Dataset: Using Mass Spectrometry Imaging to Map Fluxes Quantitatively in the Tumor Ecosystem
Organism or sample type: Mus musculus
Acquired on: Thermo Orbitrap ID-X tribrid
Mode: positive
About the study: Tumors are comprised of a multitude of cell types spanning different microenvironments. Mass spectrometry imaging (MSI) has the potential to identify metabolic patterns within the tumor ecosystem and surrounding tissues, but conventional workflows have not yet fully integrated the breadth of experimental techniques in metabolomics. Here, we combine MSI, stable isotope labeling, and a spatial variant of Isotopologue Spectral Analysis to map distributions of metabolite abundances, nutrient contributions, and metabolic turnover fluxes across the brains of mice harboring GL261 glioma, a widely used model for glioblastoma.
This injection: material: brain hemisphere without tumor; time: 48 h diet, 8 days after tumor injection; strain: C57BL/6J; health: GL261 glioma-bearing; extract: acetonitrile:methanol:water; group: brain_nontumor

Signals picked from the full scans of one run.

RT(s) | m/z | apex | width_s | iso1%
144 | 235.173 | 7.7e3 | 17 | -
144 | 83.060 | 7.7e3 | 13 | -
144 | 100.076 | 7.6e3 | 13 | -
144 | 123.080 | 7.0e3 | 13 | -
144 | 86.060 | 5.5e3 | 13 | -
144 | 119.035 | 4.7e3 | 13 | -
144 | 168.069 | 3.5e3 | 21 | -
144 | 388.254 | 2.8e3 | 12 | -
144 | 113.107 | 2.2e3 | 32 | -
146 | 377.146 | 9.7e3 | 13 | -
146 | 151.097 | 8.0e3 | 17 | -
146 | 188.070 | 5.5e3 | 13 | -
146 | 140.075 | 3.9e3 | 10 | -
146 | 96.044 | 3.8e3 | 26 | -
148 | 272.112 | 6.6e4 | 6 | -
148 | 214.250 | 4.2e4 | 19 | -
148 | 145.133 | 1.1e4 | 15 | -
148 | 408.362 | 6.6e3 | 11 | -
150 | 234.170 | 7.6e4 | 42 | -
150 | 171.113 | 5.2e4 | 37 | -
150 | 388.394 | 2.8e4 | 31 | 24
150 | 361.139 | 1.9e4 | 15 | -
150 | 118.123 | 7.9e3 | 9 | -
152 | 233.158 | 2.9e4 | 18 | -
152 | 155.034 | 2.5e4 | 16 | -
152 | 234.077 | 1.4e4 | 37 | -
152 | 74.096 | 8.2e3 | 26 | -
154 | 215.256 | 4.4e4 | 30 | -
154 | 235.164 | 3.8e4 | 18 | -
154 | 136.058 | 2.9e4 | 18 | -
154 | 374.378 | 2.4e4 | 24 | -
154 | 116.143 | 1.8e4 | 11 | -
154 | 461.181 | 1.3e4 | 18 | -
155 | 273.112 | 6.9e4 | 15 | -
155 | 276.126 | 6.9e4 | 9 | -
155 | 326.378 | 4.9e4 | 33 | -
155 | 372.078 | 3.6e4 | 23 | -
155 | 543.186 | 2.9e4 | 9 | -
155 | 68.280 | 2.9e4 | 20 | -
155 | 277.127 | 2.5e4 | 16 | -
155 | 268.073 | 1.8e4 | 13 | -
155 | 346.081 | 1.4e4 | 18 | -
155 | 93.045 | 1.4e4 | 20 | -
155 | 132.056 | 1.3e4 | 19 | -
155 | 151.061 | 1.0e4 | 24 | -
157 | 119.035 | 5.9e4 | 9 | -
159 | 67.026 | 6.5e4 | 20 | -
159 | 137.059 | 6.0e4 | 16 | -
159 | 104.037 | 3.0e4 | 11 | -
159 | 80.045 | 1.2e4 | 16 | -
159 | 120.039 | 1.1e4 | 16 | -
159 | 294.100 | 1.1e4 | 12 | -
159 | 68.530 | 9.4e3 | 18 | -
161 | 140.075 | 6.1e4 | 18 | -
161 | 450.055 | 4.0e4 | 20 | -
161 | 484.209 | 3.9e4 | 22 | 33
161 | 194.082 | 1.2e4 | 16 | -
161 | 67.276 | 1.0e4 | 16 | -
161 | 237.171 | 8.9e3 | 14 | -
163 | 276.126 | 7.3e4 | 9 | -
163 | 333.328 | 6.8e4 | 7 | -
163 | 276.123 | 3.5e4 | 20 | -
163 | 455.072 | 1.8e4 | 16 | -
163 | 528.032 | 1.5e4 | 20 | -
164 | 275.121 | 5.4e4 | 25 | -
164 | 277.129 | 3.2e4 | 7 | -
164 | 81.044 | 2.9e4 | 22 | -
166 | 363.372 | 1.6e4 | 20 | -
166 | 112.050 | 1.3e4 | 14 | -
166 | 250.128 | 1.2e4 | 18 | -
168 | 171.113 | 5.4e4 | 7 | -
168 | 102.128 | 4.9e4 | 18 | -
170 | 146.980 | 4.7e4 | 55 | -
170 | 104.070 | 3.2e4 | 7 | -
170 | 90.091 | 1.6e4 | 18 | -
172 | 360.349 | 6.4e4 | 31 | -
172 | 105.045 | 5.5e4 | 15 | -
172 | 133.063 | 1.9e4 | 9 | -
175 | 171.113 | 6.6e4 | 7 | -
177 | 298.347 | 4.9e4 | 27 | -
177 | 194.084 | 4.8e4 | 15 | -
177 | 90.090 | 4.7e4 | 29 | -
179 | 792.554 | 5.5e4 | 17 | -
179 | 234.077 | 3.9e4 | 9 | -
179 | 146.980 | 3.4e4 | 15 | -
181 | 776.558 | 4.9e4 | 18 | -
184 | 220.145 | 7.2e4 | 15 | -
184 | 166.072 | 7.1e4 | 13 | -
184 | 127.073 | 6.8e4 | 22 | -
184 | 102.128 | 6.5e4 | 55 | -
186 | 130.159 | 4.5e4 | 26 | -
186 | 213.098 | 3.4e4 | 31 | -
188 | 330.060 | 5.4e4 | 17 | -
190 | 218.138 | 4.1e4 | 15 | -
192 | 104.070 | 6.7e4 | 27 | -
192 | 212.092 | 6.0e4 | 29 | -
192 | 91.054 | 4.5e4 | 22 | -
194 | 122.095 | 5.4e4 | 24 | -
199 | 119.035 | 5.4e4 | 9 | -
203 | 83.333 | 4.9e4 | 40 | -
